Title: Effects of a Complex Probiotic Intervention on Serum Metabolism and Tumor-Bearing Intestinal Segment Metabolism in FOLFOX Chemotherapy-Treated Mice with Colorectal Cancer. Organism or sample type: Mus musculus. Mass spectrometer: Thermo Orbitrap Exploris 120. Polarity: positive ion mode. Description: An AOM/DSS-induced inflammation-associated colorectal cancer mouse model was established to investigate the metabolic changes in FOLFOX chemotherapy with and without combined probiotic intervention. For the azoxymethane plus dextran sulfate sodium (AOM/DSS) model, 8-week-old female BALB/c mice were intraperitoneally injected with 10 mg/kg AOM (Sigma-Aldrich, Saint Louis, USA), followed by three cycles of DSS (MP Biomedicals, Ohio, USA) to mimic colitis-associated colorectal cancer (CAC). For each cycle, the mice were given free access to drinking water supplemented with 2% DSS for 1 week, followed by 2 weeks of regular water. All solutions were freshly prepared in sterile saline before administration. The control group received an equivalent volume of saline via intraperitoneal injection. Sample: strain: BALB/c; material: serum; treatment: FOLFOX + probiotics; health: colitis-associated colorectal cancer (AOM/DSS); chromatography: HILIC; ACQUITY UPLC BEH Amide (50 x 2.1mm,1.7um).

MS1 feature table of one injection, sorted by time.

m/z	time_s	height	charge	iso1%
486.864	207	6.6e5	1	10
262.981	207	5.7e5	-	-
632.847	207	4.3e5	1	15
760.793	207	3.5e5	-	-
592.802	207	3.2e5	-	-
464.882	207	3.0e5	-	-
968.776	207	2.8e5	-	-
548.865	207	2.7e5	-	-
864.785	207	2.7e5	-	-
208.938	207	2.5e5	-	-
180.978	207	2.1e5	-	-
296.918	207	2.1e5	-	-
833.785	207	2.0e5	-	-
674.835	207	1.9e5	-	-
769.811	207	1.7e5	-	-
749.802	207	1.7e5	-	-
1001.749	207	1.5e5	-	-
630.868	207	1.4e5	-	-
176.128	208	1.6e6	1	8
570.846	208	8.8e5	1	11
906.772	208	5.1e5	1	27
163.109	208	4.8e5	-	-
822.790	208	4.5e5	1	26
319.895	208	4.3e5	-	-
126.103	208	4.3e5	-	-
144.927	208	4.1e5	-	-
120.102	208	3.9e5	-	-
738.811	208	3.9e5	-	-
102.091	208	3.6e5	-	-
103.039	208	3.6e5	-	-
884.788	208	3.5e5	-	-
990.759	208	3.1e5	1	25
1052.760	208	2.9e5	1	30
800.807	208	2.9e5	-	-
1074.741	208	2.5e5	-	-
358.893	208	2.3e5	-	-
302.974	208	1.8e5	-	-
1136.742	208	1.7e5	-	-
853.793	208	1.7e5	-	-
465.852	208	1.7e5	-	-
1158.724	208	1.6e5	-	-
261.130	208	1.5e5	-	-
895.785	208	1.5e5	-	-
217.105	208	1.4e5	-	-
1032.750	208	1.3e5	-	-
160.133	208	1.2e5	-	-
727.820	208	1.0e5	-	-
717.826	208	1.0e5	-	-
1050.779	208	9.1e4	-	-
949.265	208	8.7e4	-	-
184.920	208	7.9e4	-	-
368.945	208	7.5e4	-	-
450.949	208	6.3e4	-	-
314.903	208	6.1e4	-	-
118.061	208	3.1e5	-	-
359.888	208	2.9e5	-	-
425.859	208	2.4e5	-	-
290.884	208	1.6e5	-	-
937.777	208	1.2e5	-	-
342.191	209	7.2e5	1	20
203.139	209	2.5e5	-	-
344.206	210	2.3e6	1	17
233.113	210	3.5e5	-	-
125.082	210	2.5e5	-	-
356.856	210	1.1e5	-	-
287.054	210	5.6e4	-	-
204.134	210	5.4e4	-	-
99.055	210	1.9e6	1	4
104.107	210	6.2e5	-	-
85.132	210	3.0e5	-	-
173.078	210	5.7e4	-	-
255.097	211	1.7e6	1	11
146.092	211	9.2e5	-	-
123.055	211	9.1e5	1	6
388.233	211	6.2e5	-	-
130.097	211	6.1e5	1	6
288.075	211	6.0e5	-	-
310.056	211	3.5e5	-	-
390.249	211	2.7e5	-	-
204.123	211	2.6e5	1	10
328.175	211	1.3e5	-	-
145.099	211	1.1e5	-	-
132.071	211	7.7e4	-	-
173.128	211	6.7e4	-	-
126.022	211	6.2e4	-	-
70.065	212	2.0e5	-	-
197.090	212	1.7e5	-	-
127.098	212	1.2e5	-	-
71.060	212	1.1e5	-	-
160.097	212	9.3e4	-	-
186.149	212	7.3e4	-	-
148.097	212	6.8e4	-	-
145.108	212	5.6e4	-	-
231.134	212	5.4e4	-	-
129.066	213	3.2e6	1	5
332.207	213	2.2e6	1	17
111.055	213	4.7e5	-	-
175.108	213	4.5e5	-	-
199.119	213	3.8e5	-	-
181.028	213	2.0e5	-	-
340.175	213	1.4e5	-	-
188.176	213	1.4e5	-	-
75.055	213	1.4e5	-	-
168.113	213	1.3e5	-	-
168.077	213	1.2e5	-	-
261.144	213	1.2e5	-	-
158.165	213	7.5e4	-	-
141.066	213	6.9e4	-	-
380.155	213	6.6e4	-	-
143.118	213	6.4e4	-	-
128.082	213	5.5e4	-	-
224.128	213	5.0e4	-	-
335.998	213	1.1e6	-	-
357.980	213	5.5e5	-	-
362.217	213	3.0e5	-	-
386.217	213	2.7e5	1	16
253.082	213	8.8e4	-	-
124.087	213	6.8e4	-	-
102.128	213	5.3e4	-	-
190.144	214	6.2e5	1	8
367.143	214	5.9e5	1	18
246.079	214	1.2e5	-	-
429.210	214	1.2e5	1	26
278.076	214	1.2e5	-	-
153.088	214	6.9e4	-	-
120.081	214	6.1e4	-	-
256.094	215	3.8e5	-	-
197.103	215	2.0e5	-	-
250.178	215	2.0e5	-	-
406.132	215	1.8e5	-	-
110.071	215	5.5e4	-	-
219.134	216	1.0e6	-	-
117.066	216	7.4e5	-	-
330.155	216	2.3e5	-	-
121.079	216	2.2e5	-	-
232.118	216	1.9e5	-	-
98.071	216	1.5e5	-	-
374.217	216	1.3e5	-	-
190.082	216	1.1e5	-	-
173.103	216	1.1e5	-	-
194.102	216	9.9e4	-	-
114.077	216	9.8e4	-	-
239.089	216	8.4e4	-	-
184.108	216	8.1e4	-	-
263.077	217	1.9e6	-	-
217.129	217	1.4e6	-	-
122.076	217	6.1e5	-	-
276.126	217	4.9e5	-	-
279.051	217	3.4e5	-	-
88.022	217	2.1e5	-	-
158.012	217	1.6e5	-	-
170.025	217	1.4e5	-	-
120.011	217	1.4e5	-	-
81.045	217	1.2e5	-	-
158.118	217	1.2e5	-	-
160.108	217	1.1e5	-	-
266.173	217	1.0e5	-	-
165.066	217	6.4e4	-	-
506.278	217	5.1e4	-	-
283.175	217	5.0e4	-	-
112.087	217	3.0e6	1	6
104.071	217	1.5e6	1	4
214.112	217	5.0e5	1	8
87.044	217	4.0e5	-	-
358.186	217	3.8e5	-	-
95.060	217	3.6e5	-	-
86.060	217	3.5e5	-	-
261.155	217	1.6e5	-	-
376.233	217	1.4e5	-	-
102.066	217	1.4e5	-	-
197.140	217	1.1e5	-	-
164.029	217	5.2e4	-	-
93.082	218	2.9e6	-	-
92.098	218	2.5e6	-	-
174.087	218	4.3e5	1	11
109.102	218	1.6e5	-	-
195.123	218	8.5e4	-	-
136.062	218	6.0e4	-	-
314.160	219	8.0e5	1	16
659.336	219	5.8e5	-	-
203.114	219	5.2e5	-	-
166.053	219	2.2e5	-	-
216.134	219	8.7e4	-	-
85.076	219	8.2e4	-	-
209.128	219	7.9e4	-	-
290.269	219	7.2e4	-	-
151.061	219	6.4e4	-	-
263.175	219	5.3e4	-	-
189.160	219	5.1e4	-	-
231.109	219	5.0e4	-	-
261.101	220	3.1e6	1	8
241.155	220	2.3e6	1	12
220.106	220	2.3e6	1	9
299.057	220	1.7e6	-	-
120.066	220	1.1e6	1	5
236.079	220	7.9e5	-	-
140.002	220	4.5e5	-	-
102.055	220	3.6e5	-	-
74.060	220	2.9e5	-	-
231.170	220	2.9e5	-	-
253.015	220	2.9e5	-	-
318.986	220	1.5e5	-	-
115.087	220	1.4e5	-	-
141.077	220	1.3e5	-	-
379.007	220	1.2e5	-	-
155.045	220	9.3e4	-	-
358.979	220	8.6e4	-	-
252.123	220	8.2e4	-	-
131.081	220	8.1e4	-	-
157.061	220	7.5e4	-	-
400.990	220	7.1e4	-	-
163.050	220	6.5e4	-	-
76.039	220	6.5e4	-	-
130.042	220	6.3e4	-	-
142.035	220	5.6e4	-	-
98.060	220	5.5e4	-	-
199.094	220	5.4e4	-	-
127.050	220	5.4e4	-	-
97.040	220	5.1e4	-	-
132.102	220	9.7e5	-	-
132.113	220	2.5e5	-	-
85.027	220	1.6e5	-	-
289.125	220	1.3e5	-	-
139.062	220	1.2e5	-	-
295.025	220	1.1e5	-	-
205.086	220	1.1e5	-	-
166.086	220	9.1e4	-	-
145.061	220	7.0e4	-	-
403.964	220	6.4e4	-	-
226.180	220	6.2e4	-	-
84.044	221	2.5e6	1	5
267.134	221	2.6e5	-	-
108.056	221	1.2e5	-	-
273.043	221	1.1e5	-	-
298.000	221	1.0e5	-	-
97.051	221	6.9e4	-	-
381.982	221	6.4e4	-	-
252.157	221	5.2e4	-	-
176.128	222	2.3e6	-	-
262.128	222	6.5e5	-	-
157.083	222	5.7e5	-	-
211.058	222	3.6e5	-	-
358.186	222	2.7e5	-	-
234.097	222	2.1e5	-	-
236.113	222	1.4e5	-	-
281.048	222	9.4e4	-	-
172.133	222	8.7e4	-	-
186.149	222	7.6e4	-	-
188.035	222	6.8e4	-	-
257.099	222	5.3e4	-	-
191.040	223	2.1e6	1	6
175.119	223	1.3e6	1	7
185.032	223	1.2e6	1	5
101.071	223	7.0e5	-	-
151.048	223	7.0e5	-	-
152.032	223	6.2e5	-	-
114.066	223	6.1e5	-	-
359.124	223	4.3e5	-	-
156.077	223	2.6e5	-	-
192.098	223	2.4e5	-	-
430.161	223	2.2e5	1	26
213.022	223	1.8e5	-	-
375.099	223	1.5e5	-	-
288.087	223	1.3e5	-	-
265.116	223	8.0e4	-	-
337.142	223	7.2e4	-	-
91.050	223	7.2e4	-	-
158.154	223	7.1e4	-	-
457.161	223	6.4e4	-	-
289.071	223	6.0e4	-	-
138.077	223	5.6e4	-	-
359.092	223	6.6e5	-	-
527.143	223	3.6e5	-	-
148.074	223	3.5e5	-	-
214.107	223	3.2e5	-	-
444.069	223	1.7e5	-	-
207.014	223	1.5e5	-	-
381.074	223	1.5e5	-	-
167.022	223	1.1e5	-	-
259.140	223	1.1e5	-	-
695.194	223	8.6e4	-	-
276.018	223	7.7e4	-	-
337.109	223	7.3e4	-	-
375.066	223	7.2e4	-	-
338.342	223	6.2e4	-	-
267.027	223	6.0e4	-	-
391.284	223	5.6e4	-	-
362.217	224	3.3e6	1	21
101.060	224	9.1e5	-	-
100.076	224	4.7e5	-	-
268.093	224	1.6e5	-	-
165.051	224	1.6e5	-	-
171.076	224	9.0e4	-	-
247.128	224	8.7e4	-	-
464.117	225	4.5e5	-	-
616.193	225	3.8e5	-	-
161.130	225	3.3e5	-	-
236.993	225	1.8e5	-	-
421.132	225	1.6e5	-	-
570.458	225	1.5e5	-	-
614.484	225	1.2e5	-	-
342.114	225	1.0e5	-	-
526.431	225	1.0e5	-	-
760.582	225	1.0e5	-	-
200.023	225	9.5e4	-	-
92.037	225	9.3e4	-	-
452.395	225	8.3e4	-	-
540.447	225	7.6e4	-	-
173.071	225	7.3e4	-	-
658.510	225	6.8e4	-	-
184.073	226	3.3e6	-	-
705.245	226	3.1e6	-	-
336.087	226	2.4e6	1	12
361.087	226	2.4e6	-	-
262.103	226	2.3e6	-	-
284.106	226	2.1e6	-	-
622.172	226	1.9e6	1	20
404.130	226	1.7e6	1	15
384.065	226	1.5e6	-	-
386.120	226	1.3e6	1	19
125.000	226	1.0e6	-	-
521.142	226	8.5e5	-	-
483.187	226	7.9e5	-	-
283.110	226	6.6e5	-	-
261.605	226	5.8e5	-	-
501.197	226	5.4e5	-	-
559.177	226	5.4e5	-	-
426.113	226	5.4e5	-	-
240.099	226	4.8e5	-	-
403.135	226	4.6e5	-	-
383.069	226	4.1e5	-	-
360.125	226	4.0e5	-	-
385.124	226	3.5e5	-	-
124.997	226	3.5e5	-	-
673.219	226	3.2e5	-	-
86.095	226	3.2e5	-	-
440.061	226	3.1e5	-	-
533.121	226	3.0e5	-	-
344.073	226	2.9e5	-	-
86.097	226	2.8e5	-	-
71.072	226	2.5e5	-	-
368.109	226	2.3e5	-	-
98.985	226	2.3e5	-	-
98.982	226	2.1e5	-	-
302.073	226	1.9e5	-	-
616.227	226	1.9e5	-	-
758.568	226	1.8e5	-	-
70.023	226	1.5e5	-	-
198.974	226	1.5e5	-	-
520.509	226	1.4e5	-	-
449.200	226	1.4e5	-	-
227.081	226	1.4e5	-	-
611.187	226	1.2e5	-	-
810.602	226	9.7e4	-	-
84.064	226	9.5e4	-	-
482.109	226	8.1e4	-	-
414.186	226	5.7e5	-	-
473.142	226	4.8e5	-	-
365.069	226	4.6e5	-	-
189.123	226	3.8e5	-	-
420.100	226	3.5e5	-	-
432.222	226	2.8e5	-	-
590.146	226	2.7e5	-	-
225.100	226	2.0e5	-	-
318.077	226	1.8e5	-	-
434.127	226	1.7e5	-	-
400.116	226	1.6e5	-	-
786.602	226	1.6e5	-	-
407.116	226	1.2e5	-	-
381.043	226	1.1e5	-	-
198.124	226	1.1e5	-	-
482.405	226	9.5e4	-	-
98.975	226	9.3e4	-	-
806.571	226	7.7e4	-	-
624.236	226	7.1e4	-	-
266.076	227	9.6e5	-	-
416.117	227	6.4e5	-	-
188.992	227	6.0e5	-	-
286.151	227	4.5e5	-	-
282.050	227	4.2e5	-	-
400.196	227	1.7e5	-	-
190.119	227	1.7e5	-	-
184.980	227	1.5e5	-	-
217.155	227	7.4e4	-	-
288.144	228	1.1e6	1	12
346.186	228	5.4e5	-	-
225.207	228	4.7e5	1	23
147.084	228	2.4e5	-	-
96.056	228	1.0e5	-	-
444.069	228	8.7e4	-	-
173.103	228	6.6e4	-	-
334.186	228	1.8e6	-	-
101.071	228	5.2e5	-	-
113.082	228	2.5e5	-	-
147.083	228	1.8e5	-	-
388.160	228	1.8e5	-	-
130.056	228	1.2e5	-	-
213.022	228	7.6e4	-	-
345.076	228	6.2e4	-	-
131.047	228	5.4e4	-	-
